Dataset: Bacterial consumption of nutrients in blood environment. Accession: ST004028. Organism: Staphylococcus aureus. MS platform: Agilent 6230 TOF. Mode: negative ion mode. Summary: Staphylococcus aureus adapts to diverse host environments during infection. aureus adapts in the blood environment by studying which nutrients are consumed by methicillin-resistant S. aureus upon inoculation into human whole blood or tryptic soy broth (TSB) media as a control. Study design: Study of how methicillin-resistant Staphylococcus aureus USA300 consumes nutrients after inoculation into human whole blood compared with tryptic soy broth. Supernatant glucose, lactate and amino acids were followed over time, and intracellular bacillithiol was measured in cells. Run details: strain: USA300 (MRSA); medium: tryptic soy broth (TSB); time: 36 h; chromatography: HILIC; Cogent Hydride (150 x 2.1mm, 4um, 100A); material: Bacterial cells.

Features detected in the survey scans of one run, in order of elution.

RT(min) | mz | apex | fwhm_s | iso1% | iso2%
0.86 | 525.131 | 1.6e4 | 5 | 34 | -
0.86 | 344.011 | 1.6e4 | 8 | 31 | -
0.86 | 398.033 | 1.5e4 | 7 | - | -
0.86 | 274.994 | 1.4e4 | 7 | - | -
0.86 | 196.988 | 9.8e3 | 8 | - | -
0.86 | 359.072 | 9.1e3 | 6 | - | -
0.86 | 410.068 | 8.6e3 | 9 | - | -
0.86 | 237.011 | 8.3e3 | 6 | - | -
0.86 | 222.990 | 8.0e3 | 12 | - | -
0.86 | 182.830 | 7.9e3 | 10 | - | -
0.86 | 359.017 | 7.7e3 | 7 | - | -
0.86 | 191.000 | 7.4e3 | 15 | - | -
0.86 | 539.111 | 7.4e3 | 8 | - | -
0.86 | 278.034 | 7.2e3 | 10 | - | -
0.86 | 665.145 | 7.1e3 | 7 | - | -
0.86 | 253.004 | 6.4e3 | 6 | - | -
0.86 | 182.994 | 6.3e3 | 10 | - | -
0.86 | 299.001 | 6.2e3 | 5 | - | -
0.88 | 311.000 | 5.3e4 | 6 | - | -
0.88 | 176.822 | 3.9e4 | 8 | - | -
0.88 | 999.920 | 3.4e4 | 13 | 23 | 102
0.88 | 303.884 | 2.9e4 | 10 | - | -
0.88 | 332.010 | 1.8e4 | 5 | - | -
0.88 | 360.007 | 1.3e4 | 6 | - | -
0.88 | 498.101 | 9.2e3 | 5 | - | -
0.88 | 213.011 | 8.9e3 | 13 | - | -
0.88 | 325.961 | 8.8e3 | 9 | - | -
0.88 | 1101.839 | 8.1e3 | 10 | - | -
0.88 | 314.998 | 7.6e3 | 6 | - | -
0.88 | 382.036 | 7.1e3 | 4 | - | -
0.88 | 473.281 | 6.5e3 | 7 | - | -
0.88 | 264.016 | 6.2e3 | 9 | - | -
0.88 | 430.056 | 6.0e3 | 4 | - | -
0.88 | 333.026 | 6.0e3 | 7 | - | -
0.89 | 226.760 | 2.1e4 | 12 | - | -
0.89 | 317.995 | 1.5e4 | 6 | - | -
0.89 | 219.001 | 1.3e4 | 15 | - | -
0.89 | 264.943 | 1.0e4 | 17 | - | -
0.89 | 401.786 | 8.0e3 | 13 | - | -
0.91 | 301.887 | 2.8e4 | 11 | - | -
0.91 | 300.969 | 2.1e4 | 4 | - | -
0.91 | 445.733 | 1.4e4 | 12 | - | -
0.91 | 443.735 | 6.1e3 | 11 | - | -
0.93 | 303.680 | 2.1e4 | 12 | - | -
0.93 | 257.732 | 1.9e4 | 13 | - | -
0.93 | 301.681 | 1.8e4 | 12 | - | -
0.93 | 259.730 | 1.7e4 | 13 | - | -
0.93 | 381.012 | 1.5e4 | 10 | - | -
0.93 | 305.677 | 1.2e4 | 12 | - | -
0.93 | 447.732 | 1.1e4 | 10 | - | -
0.93 | 261.728 | 8.3e3 | 11 | - | -
0.93 | 299.684 | 6.3e3 | 11 | - | -
0.93 | 248.036 | 6.2e3 | 9 | - | -
0.94 | 249.964 | 1.3e4 | 20 | - | -
0.94 | 467.988 | 8.1e3 | 10 | - | -
0.94 | 1037.996 | 7.4e3 | 7 | - | -
0.94 | 225.005 | 7.3e3 | 12 | - | -
0.94 | 255.735 | 7.3e3 | 12 | - | -
0.96 | 308.910 | 2.2e4 | 11 | 22 | 52
0.96 | 309.987 | 2.1e4 | 11 | - | -
0.96 | 213.783 | 1.8e4 | 12 | - | -
0.96 | 291.908 | 6.7e3 | 8 | - | -
0.96 | 363.022 | 6.0e3 | 12 | - | -
0.98 | 402.995 | 1.9e4 | 10 | - | -
0.98 | 215.780 | 1.2e4 | 17 | - | -
0.98 | 671.266 | 9.6e3 | 5 | 39 | 42
0.98 | 312.992 | 6.3e3 | 10 | - | -
0.99 | 565.006 | 1.8e4 | 7 | - | -
0.99 | 761.005 | 7.1e3 | 8 | - | -
1.01 | 423.325 | 2.7e4 | 5 | 35 | -
1.01 | 390.989 | 1.4e4 | 7 | - | -
1.01 | 388.155 | 9.9e3 | 4 | - | -
1.01 | 598.994 | 8.8e3 | 8 | - | -
1.01 | 586.992 | 5.9e3 | 6 | - | -
1.03 | 209.807 | 4.6e4 | 6 | - | -
1.03 | 207.810 | 3.6e4 | 6 | - | -
1.03 | 409.021 | 3.3e4 | 4 | 37 | -
1.03 | 211.802 | 2.7e4 | 5 | - | -
1.03 | 412.002 | 2.7e4 | 12 | - | -
1.03 | 230.967 | 2.6e4 | 11 | - | -
1.03 | 173.841 | 2.1e4 | 7 | - | -
1.03 | 176.013 | 1.4e4 | 6 | - | -
1.03 | 96.968 | 1.4e4 | 8 | - | -
1.03 | 232.968 | 1.1e4 | 6 | - | -
1.03 | 194.999 | 9.7e3 | 4 | - | -
1.03 | 71.014 | 6.9e3 | 7 | - | -
1.03 | 112.036 | 6.7e3 | 12 | - | -
1.03 | 255.061 | 6.7e3 | 5 | - | -
1.04 | 210.075 | 3.5e4 | 4 | - | -
1.04 | 354.182 | 1.9e4 | 5 | - | -
1.04 | 175.838 | 1.7e4 | 9 | - | -
1.04 | 412.994 | 8.6e3 | 7 | - | -
1.06 | 410.220 | 4.0e4 | 4 | - | -
1.06 | 169.833 | 2.5e4 | 9 | - | -
1.06 | 242.138 | 2.2e4 | 4 | - | -
1.06 | 167.835 | 2.1e4 | 8 | - | -
1.06 | 171.831 | 1.6e4 | 10 | - | -
1.06 | 240.996 | 1.0e4 | 15 | - | -
1.06 | 170.847 | 7.2e3 | 8 | - | -
1.08 | 265.134 | 1.1e4 | 5 | - | -
